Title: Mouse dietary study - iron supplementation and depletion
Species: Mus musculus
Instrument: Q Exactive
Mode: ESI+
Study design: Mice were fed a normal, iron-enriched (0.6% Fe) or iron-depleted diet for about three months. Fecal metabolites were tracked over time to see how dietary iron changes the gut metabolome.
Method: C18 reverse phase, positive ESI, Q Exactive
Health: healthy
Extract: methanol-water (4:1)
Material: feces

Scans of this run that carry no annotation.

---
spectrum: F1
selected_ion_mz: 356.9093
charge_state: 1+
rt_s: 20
mz: [90.9773, 136.0484, 160.9936, 220.9348, 221.0261, 244.0796, 288.9222]
intensity: [1000, 136, 101, 863, 90, 69, 372]

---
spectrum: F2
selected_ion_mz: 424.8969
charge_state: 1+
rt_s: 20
mz: [90.9773, 106.9510, 160.9937, 220.9345, 221.0257, 288.9220, 288.9757, 289.0415, 365.1003]
intensity: [1000, 47, 105, 768, 150, 509, 42, 49, 40]

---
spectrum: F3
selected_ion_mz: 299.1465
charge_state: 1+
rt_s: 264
mz: [75.1007, 214.0837, 229.0754, 230.0784, 232.0939, 239.7404, 247.0855, 248.0887, 258.0724, 259.0919, 263.2121, 271.0706, 275.0806, 276.0841, 281.2221, 294.0956, 299.1466]
intensity: [13, 35, 87, 215, 24, 13, 37, 79, 51, 24, 17, 21, 61, 230, 18, 20, 1000]

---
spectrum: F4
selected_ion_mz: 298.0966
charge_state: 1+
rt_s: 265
mz: [155.1267, 211.0639, 213.0800, 229.0750, 231.0907, 247.0855, 257.0698, 275.0805, 293.0906]
intensity: [32, 80, 201, 943, 105, 395, 281, 1000, 80]

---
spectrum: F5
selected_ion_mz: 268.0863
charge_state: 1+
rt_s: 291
mz: [171.0332, 189.0436, 209.0486, 227.0593, 245.0699, 263.0805]
intensity: [75, 47, 85, 499, 1000, 373]

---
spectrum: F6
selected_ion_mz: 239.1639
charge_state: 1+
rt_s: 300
mz: [79.0549, 87.0447, 91.0548, 93.0705, 95.0861, 97.0654, 99.0810, 105.0703, 109.1016, 113.0601, 115.0394, 119.0860, 123.0807, 133.1013, 137.0963, 151.0757, 161.1325, 175.1481, 193.1587, 203.1432, 221.1537, 239.1629]
intensity: [306, 629, 278, 323, 739, 319, 296, 393, 676, 477, 314, 593, 554, 352, 364, 297, 340, 558, 698, 294, 1000, 507]

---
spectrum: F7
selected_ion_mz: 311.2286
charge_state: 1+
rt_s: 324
mz: [81.0705, 93.0705, 95.0860, 107.0861, 108.0448, 109.1016, 125.0963, 139.1118, 156.0116, 156.0774, 177.1392, 223.1440, 275.2128, 293.2228]
intensity: [39, 39, 44, 42, 40, 39, 46, 32, 90, 84, 32, 35, 289, 1000]

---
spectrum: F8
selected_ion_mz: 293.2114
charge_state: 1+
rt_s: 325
mz: [79.0548, 81.0706, 91.0547, 93.0703, 95.0496, 95.0862, 105.0704, 107.0860, 109.1015, 119.0860, 123.0806, 131.0857, 133.1015, 137.0964, 145.1011, 151.1119, 163.1115, 177.1276, 223.1157, 232.1224, 257.1893, 275.2002]
intensity: [231, 417, 219, 334, 343, 599, 325, 235, 287, 310, 330, 239, 239, 282, 207, 787, 252, 247, 356, 260, 328, 1000]

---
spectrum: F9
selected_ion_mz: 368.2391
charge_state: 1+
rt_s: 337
mz: [182.1156, 195.0996, 209.1153, 233.1162, 254.1368, 304.2476, 332.2466, 333.2052, 350.2553, 351.2145, 351.2593]
intensity: [133, 455, 328, 38, 129, 37, 93, 168, 790, 1000, 34]

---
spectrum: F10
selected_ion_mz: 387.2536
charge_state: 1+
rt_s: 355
mz: [85.0657, 95.0861, 105.0704, 119.0858, 145.1012, 157.1015, 159.1175, 171.1172, 183.1169, 185.1324, 195.1170, 197.1327, 199.1485, 209.1333, 211.1486, 223.1487, 323.2379, 333.2222, 341.2478, 351.2326, 369.2427, 387.2506]
intensity: [250, 189, 140, 133, 162, 145, 134, 121, 125, 138, 151, 155, 127, 177, 169, 142, 274, 260, 139, 809, 1000, 987]

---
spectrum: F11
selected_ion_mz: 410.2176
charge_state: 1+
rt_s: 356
mz: [79.0548, 81.0704, 93.0704, 116.0709, 119.0858, 135.1167, 139.1119, 151.1115, 168.1386, 177.1279, 194.1153, 196.1335, 259.2069, 275.2001, 277.2159, 293.2120, 306.2078, 330.2048, 357.1718, 364.2093, 392.2037, 410.2147]
intensity: [33, 39, 33, 67, 40, 40, 44, 39, 225, 41, 54, 397, 31, 74, 134, 89, 45, 47, 42, 75, 32, 1000]

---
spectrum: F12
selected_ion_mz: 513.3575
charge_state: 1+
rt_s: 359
mz: [81.0706, 229.0762, 293.2242, 305.2216, 307.2395, 311.9017, 311.9325, 323.2334, 365.2461, 377.2482, 381.2415, 395.2585, 459.3256, 467.2381, 467.2990, 477.3330, 495.3439, 513.3563]
intensity: [20, 48, 24, 110, 46, 22, 21, 635, 39, 25, 29, 41, 85, 223, 20, 235, 534, 1000]

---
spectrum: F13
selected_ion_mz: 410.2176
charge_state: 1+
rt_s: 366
mz: [81.0705, 93.0706, 95.0861, 107.0860, 109.1018, 121.1016, 133.1020, 149.1328, 159.1170, 161.1326, 168.1389, 173.1175, 195.1390, 196.1337, 213.1485, 238.1050, 275.2015, 277.2167, 293.2115, 295.2279, 392.2041, 410.2123]
intensity: [230, 142, 147, 123, 153, 112, 132, 151, 151, 159, 170, 149, 398, 354, 294, 258, 149, 675, 328, 384, 167, 1000]

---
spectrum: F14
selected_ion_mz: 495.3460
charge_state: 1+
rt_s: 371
mz: [293.2239, 307.2393, 459.3239, 477.2624, 477.3336, 495.3452]
intensity: [57, 24, 134, 24, 778, 1000]

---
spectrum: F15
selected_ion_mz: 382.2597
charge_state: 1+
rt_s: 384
mz: [81.0706, 91.9225, 92.0771, 149.0206, 182.1160, 196.0939, 209.1161, 223.1308, 238.1428, 253.1416, 263.2094, 268.1514, 310.1457, 336.9750, 346.2038, 347.2212, 364.2097, 364.2472, 365.2308, 382.2579]
intensity: [16, 19, 15, 14, 18, 17, 54, 67, 16, 28, 16, 20, 19, 16, 44, 37, 23, 268, 104, 1000]

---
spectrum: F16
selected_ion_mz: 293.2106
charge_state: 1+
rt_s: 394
mz: [79.0549, 81.0706, 83.0861, 93.0704, 95.0497, 95.0861, 99.0810, 105.0703, 107.0860, 119.0859, 123.0808, 145.1015, 149.0963, 151.1120, 159.1171, 163.1125, 177.1275, 223.1346, 232.1220, 241.1279, 275.2004, 293.2098]
intensity: [151, 220, 144, 148, 657, 151, 150, 139, 171, 139, 164, 127, 178, 689, 145, 293, 165, 286, 161, 213, 436, 1000]

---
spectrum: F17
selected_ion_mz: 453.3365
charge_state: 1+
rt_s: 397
mz: [209.1294, 351.2293, 371.1808, 417.3122, 435.3223, 453.3336]
intensity: [23, 26, 25, 118, 597, 1000]

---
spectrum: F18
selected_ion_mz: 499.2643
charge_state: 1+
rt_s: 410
mz: [90.9773, 417.2370, 431.2772, 435.2490, 453.2592]
intensity: [331, 44, 403, 33, 1000]

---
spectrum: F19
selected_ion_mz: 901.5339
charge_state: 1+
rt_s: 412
mz: [393.2088, 411.2202, 429.2313, 447.2421, 465.2528, 855.5298, 873.5381]
intensity: [33, 141, 309, 868, 1000, 384, 59]

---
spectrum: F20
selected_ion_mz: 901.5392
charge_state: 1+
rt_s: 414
mz: [75.9819, 77.9368, 91.9240, 199.0011, 220.0028, 271.1720, 334.7163, 393.2124, 411.2200, 429.2313, 447.2423, 465.2529, 465.9388, 488.2656, 576.3750, 609.2334, 855.5353]
intensity: [37, 42, 57, 46, 40, 52, 42, 50, 136, 323, 819, 1000, 50, 54, 51, 54, 438]

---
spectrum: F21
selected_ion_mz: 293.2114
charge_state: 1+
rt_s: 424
mz: [79.0547, 81.0706, 93.0704, 95.0496, 95.0858, 99.0809, 105.0701, 107.0859, 109.1017, 113.0966, 119.0858, 133.1014, 137.0961, 147.1172, 149.0961, 151.1119, 163.1118, 177.1278, 223.1329, 257.1892, 275.2010, 293.2100]
intensity: [140, 200, 143, 452, 270, 154, 127, 200, 122, 118, 172, 145, 108, 138, 138, 797, 138, 182, 119, 102, 427, 1000]

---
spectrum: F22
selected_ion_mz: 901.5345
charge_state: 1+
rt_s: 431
mz: [91.9234, 138.0542, 273.2916, 400.3727, 411.2224, 429.2307, 447.2431, 462.0185, 465.2527, 483.2593, 493.2446, 502.0454, 855.3809, 855.5293]
intensity: [158, 54, 54, 68, 71, 276, 731, 60, 980, 112, 77, 73, 81, 1000]

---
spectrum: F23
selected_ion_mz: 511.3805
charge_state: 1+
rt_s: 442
mz: [81.0705, 91.9224, 121.1019, 191.1551, 237.1608, 238.1692, 247.2182, 275.2118, 289.2263, 293.2221, 305.2238, 307.2390, 361.2490, 375.2661, 379.2604, 393.2771, 409.2729, 443.3347, 461.3410, 475.3548, 493.3649, 511.3762]
intensity: [12, 10, 9, 22, 39, 10, 10, 9, 29, 38, 12, 50, 8, 11, 20, 32, 9, 9, 18, 115, 262, 1000]

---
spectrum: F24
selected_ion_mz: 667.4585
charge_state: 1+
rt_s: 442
mz: [303.2080, 321.2177, 323.2331, 337.2137, 339.2279, 342.6544, 355.2249, 477.3339, 649.4478, 667.4543]
intensity: [22, 157, 20, 13, 216, 11, 20, 18, 24, 1000]

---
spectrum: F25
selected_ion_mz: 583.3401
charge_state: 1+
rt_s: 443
mz: [93.0704, 95.0856, 107.0859, 109.0947, 139.1124, 193.1230, 209.1151, 271.1152, 288.1602, 302.0489, 317.2101, 335.2195, 390.9459, 537.2146, 565.2888, 565.3817, 583.3398]
intensity: [44, 34, 33, 27, 44, 50, 133, 909, 31, 39, 58, 739, 33, 71, 46, 56, 1000]

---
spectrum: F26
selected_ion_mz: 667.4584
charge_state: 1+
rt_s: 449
mz: [81.0710, 88.9686, 91.9238, 102.9275, 237.1603, 275.2142, 291.2065, 293.2241, 303.2097, 315.1710, 321.2181, 339.2278, 355.2245, 363.8544, 447.4897, 461.3400, 479.3481, 498.6817, 649.4421, 667.4557]
intensity: [16, 12, 14, 12, 15, 14, 16, 47, 22, 13, 105, 170, 19, 18, 14, 37, 92, 15, 50, 1000]

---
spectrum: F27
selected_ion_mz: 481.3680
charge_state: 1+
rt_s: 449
mz: [237.1609, 335.1895, 351.2279, 445.3448, 463.3535, 481.3649]
intensity: [24, 43, 44, 132, 683, 1000]

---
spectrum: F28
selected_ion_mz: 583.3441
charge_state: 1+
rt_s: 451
mz: [91.9224, 139.1118, 209.1156, 271.1154, 293.2105, 317.2093, 335.2198, 453.2577, 515.2239, 523.2944, 555.2197, 565.3298, 583.3448]
intensity: [40, 38, 106, 1000, 32, 40, 750, 41, 50, 31, 104, 31, 779]

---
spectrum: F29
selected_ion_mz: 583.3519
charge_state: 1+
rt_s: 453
mz: [75.0151, 77.9053, 123.0811, 175.1123, 209.1154, 271.1155, 275.2003, 335.2199, 376.1239, 491.9615, 515.2287, 555.2239, 565.3491]
intensity: [32, 36, 42, 50, 124, 1000, 41, 909, 40, 41, 112, 239, 54]

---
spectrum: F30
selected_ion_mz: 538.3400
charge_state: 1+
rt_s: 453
mz: [91.9252, 95.0864, 97.1026, 126.0220, 139.1119, 210.1103, 249.1112, 298.0625, 334.2398, 350.1950, 351.2140, 364.2086, 380.2041, 399.2244, 456.3000, 520.3264, 538.3400]
intensity: [19, 20, 15, 14, 17, 231, 23, 16, 17, 20, 72, 66, 17, 19, 16, 385, 1000]
